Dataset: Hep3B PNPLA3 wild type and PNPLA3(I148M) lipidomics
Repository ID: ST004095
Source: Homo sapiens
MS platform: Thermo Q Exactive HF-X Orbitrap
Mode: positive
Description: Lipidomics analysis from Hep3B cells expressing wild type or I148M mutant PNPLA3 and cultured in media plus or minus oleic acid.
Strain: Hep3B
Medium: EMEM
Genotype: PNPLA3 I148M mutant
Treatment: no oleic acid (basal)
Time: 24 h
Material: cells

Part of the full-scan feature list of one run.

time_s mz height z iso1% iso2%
906 1354.8934 8.5e5 1 108 55
907 829.6850 1.0e6 1 78 -
908 1281.8404 5.0e6 1 93 33
908 1150.7827 1.7e6 1 68 34
908 1175.9763 7.7e5 1 65 -
908 1181.0625 7.7e6 1 92 38
908 1160.0022 7.5e6 1 74 40
908 607.4696 4.8e6 1 39 14
908 1155.0470 3.4e6 1 85 36
908 595.5294 2.6e6 1 41 -
908 848.6117 1.3e6 1 67 -
908 1201.9918 1.2e6 1 101 46
908 569.5140 8.6e5 - - -
908 723.5100 8.1e5 1 52 -
908 834.6034 6.5e5 - - -
908 1303.8214 6.0e5 1 99 -
909 1207.0779 6.6e6 1 85 35
909 619.5177 3.0e6 - - -
909 1125.7980 2.4e6 1 64 26
910 1228.0066 8.8e5 - - -
911 579.5252 2.5e6 - - -
911 688.5867 2.2e6 1 64 -
911 680.4808 1.8e6 1 41 16
911 1130.7534 1.6e6 1 74 24
911 658.5098 1.6e6 - - -
911 227.0702 1.4e6 - - -
911 1090.7610 7.8e5 1 71 -
911 265.2524 7.8e5 - - -
911 703.6546 6.8e5 - - -
912 663.4534 3.2e6 1 47 -
912 367.3205 1.4e6 - - -
912 604.6016 8.4e5 1 37 -
913 1233.0940 4.0e6 1 90 32
913 621.5450 2.3e6 1 53 17
913 570.4573 2.1e6 - - -
913 540.4468 1.2e6 - - -
913 311.2578 1.0e6 1 26 -
913 679.4819 9.2e5 - - -
913 1255.0272 9.1e5 - - -
913 1229.0114 8.4e5 - - -
913 756.5901 7.7e5 1 45 -
913 1291.8624 6.8e5 1 70 -
914 274.2738 2.6e6 - - -
914 1259.1099 1.3e6 1 88 40
914 600.4678 1.2e6 - - -
914 668.6171 1.1e6 - - -
914 1254.0223 7.1e5 - - -
915 1264.0641 4.2e6 1 86 40
915 846.6374 3.0e6 1 54 -
915 770.6503 1.3e6 1 54 -
915 891.6662 1.2e6 - - -
915 850.6289 8.9e5 1 55 -
916 972.7347 1.9e6 1 56 20
916 556.4416 1.2e6 - - -
916 688.5205 8.2e5 1 47 -
916 627.5331 7.7e5 1 53 -
916 1283.1113 6.0e5 1 61 -
917 341.3049 5.8e6 1 25 -
917 828.6473 5.7e6 1 56 15
917 645.5438 4.7e6 1 43 11
917 1288.0650 2.8e6 1 90 40
917 361.2735 1.5e6 1 23 -
917 867.6665 1.5e6 - - -
917 287.2367 6.3e5 - - -
918 836.6154 2.9e6 1 56 -
918 1262.0495 1.7e6 1 89 -
918 1312.0663 1.1e6 1 108 47
918 892.6772 1.1e6 1 53 -
918 824.6153 7.9e6 1 53 16
918 730.5741 2.6e6 1 48 -
918 890.6630 2.0e6 - - -
918 552.5713 1.4e6 1 38 -
918 714.6030 1.1e6 1 56 -
919 826.6788 5.9e6 1 50 12
919 825.6867 2.5e6 - - -
919 806.6059 1.5e6 1 46 -
919 646.6119 7.6e5 1 54 -
919 986.8850 7.1e5 - - -
919 719.5599 6.5e5 - - -
920 808.6660 2.3e6 1 59 -
921 709.5172 6.5e5 1 50 -
921 988.7295 6.5e5 1 72 33
922 688.5872 1.5e6 - - -
922 693.5435 1.4e6 1 45 14
923 822.5998 1.4e6 1 54 -
924 1485.9520 7.0e5 1 90 50
925 707.6061 1.8e6 1 51 -
925 1027.9126 1.2e6 - - -
925 271.1515 1.0e6 - - -
926 1005.8562 1.0e6 1 74 -
926 749.6066 1.0e6 1 51 -
926 744.6487 9.2e5 - - -
927 775.6600 1.8e6 - - -
927 730.6601 9.9e5 - - -
929 866.6630 2.6e6 - - -
929 946.7190 1.1e6 1 73 21
929 670.5465 9.8e5 - - -
929 685.5178 7.1e5 1 45 -
930 1265.8462 3.3e6 1 72 32
930 1134.7877 3.2e6 1 69 36
930 664.5877 1.7e6 - - -
930 369.3514 1.0e6 - - -
930 1325.8673 9.8e5 1 87 32
930 1151.8141 7.2e5 1 71 43
930 642.5795 7.5e6 1 43 9
930 620.5977 7.1e6 1 46 11
930 602.5871 6.2e6 1 50 11
930 772.6206 2.6e6 - - -
930 664.6354 2.4e6 - - -
930 796.6675 8.3e5 1 49 -
930 658.5539 7.4e5 1 41 -
930 1342.8939 6.3e5 1 74 -
930 1287.8272 5.8e5 1 72 41
932 634.6132 1.3e6 1 40 -
932 870.6267 7.5e5 - - -
932 656.5951 6.5e5 - - -
933 578.5873 3.5e6 1 38 9
934 638.6194 1.2e6 1 37 -
934 605.5117 7.5e5 1 39 -
934 600.5709 7.0e5 1 36 -
935 576.5715 5.1e6 1 42 -
935 594.5820 4.9e6 1 42 11
935 616.5640 4.3e6 1 43 10
935 638.5723 2.0e6 - - -
935 659.5014 1.1e6 1 45 -
935 632.5354 6.0e5 1 39 -
936 643.5273 3.4e6 1 44 10
936 933.2703 2.1e6 1 85 71
936 631.5273 6.3e5 - - -
936 747.6661 5.8e5 - - -
937 1028.9186 1.1e6 - - -
937 707.4913 6.3e5 - - -
938 647.4585 1.3e6 1 48 -
940 874.6310 4.6e6 1 60 20
940 713.6654 1.7e6 1 31 -
940 1148.8023 5.8e5 1 68 -
941 686.6560 4.2e6 1 52 15
941 1314.2019 3.8e6 1 90 39
941 684.5688 3.2e6 1 56 16
941 822.6364 2.6e6 1 54 -
941 972.7341 1.3e6 1 60 24
941 771.6379 1.1e6 - - -
941 798.6372 9.5e5 - - -
941 652.6232 8.0e5 1 43 -
941 571.4609 7.5e5 - - -
942 848.6526 7.4e6 1 55 -
942 669.6290 5.0e6 1 56 -
942 649.6605 1.8e6 1 60 -
942 610.5917 1.3e6 1 49 29
942 730.6865 7.3e5 - - -
942 1292.2202 6.6e5 1 95 -
942 1262.1702 6.3e5 1 89 -
943 792.6711 7.7e6 1 47 14
943 608.5982 7.0e5 1 57 -
943 1478.2699 5.9e5 1 109 -
943 638.6208 8.8e5 - - -
943 729.6894 7.3e5 - - -
944 748.6211 6.5e6 1 47 15
944 576.5712 5.0e6 1 42 6
944 594.5817 4.9e6 1 40 -
944 616.5637 3.6e6 1 37 -
944 821.6501 1.3e6 - - -
944 1481.2723 1.1e6 1 85 -
944 798.5988 7.4e5 - - -
944 770.6035 6.2e5 - - -
944 1645.3402 5.9e5 1 127 71
945 903.6533 1.3e6 1 65 27
945 795.6742 9.4e5 - - -
945 819.6934 9.3e5 1 61 -
945 214.3367 8.0e5 - - -
945 671.6360 7.7e5 - - -
945 1243.0091 6.7e5 - - -
945 446.8325 6.4e5 2 54 -
945 854.6616 6.2e5 - - -
946 774.6374 3.0e6 - - -
946 814.7589 1.3e6 - - -
946 807.9345 9.2e5 - - -
947 916.6779 2.2e6 1 63 -
947 820.5089 1.8e6 - - -
947 806.9431 1.8e6 - - -
947 1626.3609 9.8e5 1 111 54
947 821.5247 9.4e5 1 27 -
947 897.6357 9.1e5 1 63 -
947 672.5254 8.4e5 - - -
947 1648.3473 6.9e5 1 93 -
947 203.4172 6.9e5 - - -
947 813.2683 6.5e5 1 48 -
948 813.5933 2.4e6 1 47 -
948 857.7205 9.1e5 - - -
948 971.6409 8.9e5 1 48 -
948 836.1687 8.7e5 - - -
948 813.5674 8.6e5 - - -
949 939.8469 1.3e6 1 78 41
950 796.5830 1.4e6 1 50 -
950 1444.2050 7.9e5 1 70 -
950 659.5981 7.4e5 - - -
950 1587.2788 6.7e5 1 80 47
951 631.5270 2.0e6 1 49 -
951 775.6400 1.5e6 1 30 -
951 626.5713 1.2e6 1 47 -
951 633.5807 1.1e6 1 47 -
952 826.6741 1.1e6 1 60 -
952 647.5012 6.4e5 1 39 -
952 848.6155 7.5e6 1 46 -
952 1122.7868 4.2e6 1 69 25
952 748.5841 2.0e6 1 40 -
952 658.5514 1.8e6 1 43 -
952 657.5433 1.3e6 - - -
952 1355.8772 1.0e6 1 69 -
952 1139.8122 8.3e5 1 70 -
952 1277.1325 6.8e5 - - -
952 1251.1180 6.2e5 1 91 45
952 584.5762 6.1e5 - - -
953 664.6345 3.4e6 - - -
953 664.5872 2.8e6 - - -
953 652.5875 1.7e6 1 40 -
953 1365.8983 1.5e6 1 59 33
953 1262.1692 1.1e6 - - -
953 1225.1005 6.5e5 - - -
954 766.6550 5.9e6 1 55 16
954 669.5429 2.1e6 1 41 -
954 685.5164 8.7e5 - - -
954 605.5113 7.9e5 - - -
954 1382.9244 7.6e5 1 83 -
955 806.6476 6.8e6 1 56 15
955 690.6032 2.1e6 1 51 -
955 695.5587 1.4e6 1 40 -
956 1178.8128 2.0e6 1 55 23
958 824.6521 5.6e6 1 52 -
958 716.6189 1.2e6 - - -
959 844.6692 3.4e6 - - -
959 838.6294 3.0e6 1 54 -
959 864.6459 1.9e6 - - -
959 819.6549 1.2e6 - - -
959 721.5744 6.0e5 1 53 -
960 614.4835 2.0e6 - - -
960 890.6632 8.8e5 - - -
961 818.6533 5.0e6 - - -
961 876.6461 1.5e6 1 71 38
961 872.6431 1.2e6 - - -
961 865.6496 1.0e6 - - -
961 813.6142 9.5e5 - - -
961 845.6716 8.5e5 - - -
962 852.6790 6.4e5 - - -
963 850.6686 4.3e6 - - -
963 840.7023 2.3e6 1 33 -
963 806.6056 8.6e5 1 43 -
964 822.5968 6.5e5 1 51 -
966 851.6725 2.3e6 - - -
967 839.7000 4.0e6 - - -
967 812.6147 1.6e6 - - -
968 892.6787 6.4e6 1 63 18
968 1339.8824 5.9e6 1 70 32
968 920.6372 8.4e5 - - -
969 616.6029 7.8e6 1 46 13
969 1356.9094 2.9e6 1 84 36
969 678.6505 2.3e6 1 48 -
969 1361.8642 1.8e6 1 77 33
969 593.5977 5.4e6 1 44 10
969 615.5798 1.3e6 - - -
969 672.5676 9.6e5 1 68 -
969 794.6059 8.2e5 1 53 -
970 832.6631 3.0e6 1 55 20
970 644.4942 1.0e6 - - -
970 646.6119 9.1e5 - - -
970 664.6230 6.3e5 - - -
971 810.6859 6.0e6 1 54 19
971 1152.7979 4.3e6 1 69 26
971 792.6721 2.0e6 1 62 20
971 630.6178 8.3e5 1 44 -
972 721.5752 7.2e5 1 54 -
973 1162.8183 2.7e6 1 69 32
973 690.6029 1.1e6 1 56 14
973 716.6189 9.4e5 - - -
973 1179.8455 8.0e5 1 75 28
973 794.6415 7.9e5 1 53 -
973 598.5924 6.9e5 1 53 -
973 1184.8000 6.3e5 1 72 -
974 850.6301 2.4e6 - - -
974 695.5581 1.1e6 1 40 -
976 669.5427 1.1e6 1 43 -
976 664.5871 7.9e5 - - -
978 837.6771 1.9e6 1 45 -
978 766.6553 1.3e6 1 67 -
978 771.6101 9.0e5 1 66 -
979 867.6662 9.8e5 - - -
980 824.6972 9.2e5 1 60 -
980 652.6305 7.4e5 1 41 -
980 800.6559 6.4e5 - - -
980 704.6630 5.9e5 1 47 -
981 980.2777 6.9e6 1 97 87
981 590.5868 2.8e6 1 38 10
981 630.5792 2.7e6 1 44 9
981 608.5974 2.5e6 1 52 15
981 682.6111 1.8e6 - - -
981 660.6288 1.6e6 1 51 -
981 642.6189 1.2e6 1 42 -
982 800.6160 2.2e6 1 46 -
982 866.6625 1.7e6 - - -
982 869.6818 1.6e6 1 35 -
982 684.6117 1.3e6 - - -
982 1007.2888 9.2e5 1 75 69
982 740.6390 8.0e5 1 44 -
983 990.7446 1.1e6 1 61 24
983 572.5765 8.6e5 1 36 -
983 813.7739 6.4e5 - - -
985 716.6189 8.2e5 - - -
985 721.5744 5.9e5 - - -
985 956.8747 7.0e5 1 61 32
986 939.8482 3.7e6 1 63 23
986 868.6783 3.0e6 - - -
986 852.6428 1.4e6 1 57 -
986 919.8788 6.5e5 1 69 -
987 1268.0958 5.7e6 1 85 43
987 661.5165 4.7e6 1 50 15
987 1263.1414 1.0e6 1 77 44
987 1177.8297 6.2e5 1 55 -
987 1284.0689 5.8e5 1 106 -
988 367.3205 6.7e6 1 28 5
988 1153.8295 5.2e6 1 70 27
988 605.5500 5.0e6 1 42 8
988 1294.1115 4.0e6 1 83 48
988 1158.7848 2.9e6 1 79 29
988 846.6218 2.7e6 1 52 -
988 1118.7922 1.4e6 1 69 -
988 815.6368 1.1e6 - - -
988 1289.1563 7.0e5 1 63 -
989 687.5329 3.6e6 1 33 13
989 631.5655 3.0e6 1 48 13
989 832.6213 2.0e6 1 57 28
989 632.6337 1.7e6 1 43 -
989 1320.1269 1.1e6 1 78 60
989 649.5770 6.5e5 1 32 -
990 862.6300 9.0e5 1 61 -
990 670.6082 8.9e5 - - -
991 648.6283 2.2e6 1 43 24
991 630.6183 1.6e6 1 41 -
993 1216.0648 7.8e6 1 90 39
993 313.2734 7.3e6 1 23 -
993 635.5008 4.8e6 1 37 13
993 339.2891 3.6e6 1 24 -
993 790.6866 3.2e6 1 29 -
993 656.5951 2.9e6 - - -
993 780.6709 2.8e6 1 50 15
993 830.7078 2.8e6 1 58 18
993 1211.1097 2.2e6 1 74 38
993 820.6617 1.8e6 1 47 14
993 1232.0394 9.4e5 1 70 34
993 1253.1335 7.8e5 1 99 -
993 678.6505 7.3e5 - - -
993 836.6988 7.0e5 - - -
993 1242.0808 4.7e6 1 92 39
993 854.7071 2.5e6 1 56 -
993 1237.1250 1.3e6 1 88 34
993 1293.8767 8.7e5 1 71 31
993 965.8639 7.6e5 1 79 -
994 703.6545 6.1e5 - - -
995 352.2455 8.4e5 - - -
995 732.5901 7.9e5 1 43 -
998 826.6308 1.7e6 1 52 14
998 692.6182 6.8e5 - - -
999 758.6057 1.7e6 1 47 -
1000 729.6601 2.4e6 - - -
1000 580.6024 1.8e6 1 43 -
1001 730.6828 6.1e5 - - -
1002 850.6301 2.0e6 1 56 -
1002 830.6613 1.4e6 1 44 -
1002 706.6815 9.0e5 - - -
1002 684.6506 7.9e5 - - -
1002 919.6982 6.7e5 1 47 -
1002 707.7032 6.0e5 1 47 -
1003 1318.2326 7.4e6 1 102 41
1003 686.5848 4.7e6 1 46 16
1003 612.6078 3.3e6 1 47 10
1003 1296.2506 2.7e6 1 85 43
1003 264.2683 1.1e6 - - -
1003 654.6115 1.1e6 1 47 -
1003 676.6715 1.0e6 1 43 -
1003 1302.2483 8.1e5 1 88 29
1003 895.6975 6.4e5 - - -
1003 974.7497 2.7e6 1 55 21
1003 856.6783 1.4e6 1 65 23
1003 874.6693 7.1e5 1 70 -
1003 654.6398 6.2e5 1 60 -
1004 918.6949 1.1e6 - - -
1004 826.6682 9.9e5 - - -
1004 838.6695 6.4e5 - - -
1005 808.6212 3.3e6 1 53 -
1005 838.6312 2.0e6 1 67 26
1006 1011.9168 2.3e6 1 91 -
1006 989.8618 1.8e6 1 63 22
1006 986.9142 6.1e5 - - -
1007 947.9111 3.4e6 1 65 25
1007 829.6965 2.2e6 1 28 -
1007 810.6819 1.6e6 1 64 -
1009 823.6665 2.1e6 1 49 -
1009 760.6208 7.9e5 1 51 -
1010 902.6594 5.8e5 1 65 -
1011 838.7123 6.8e6 1 52 17
1011 860.6940 1.9e6 1 60 20
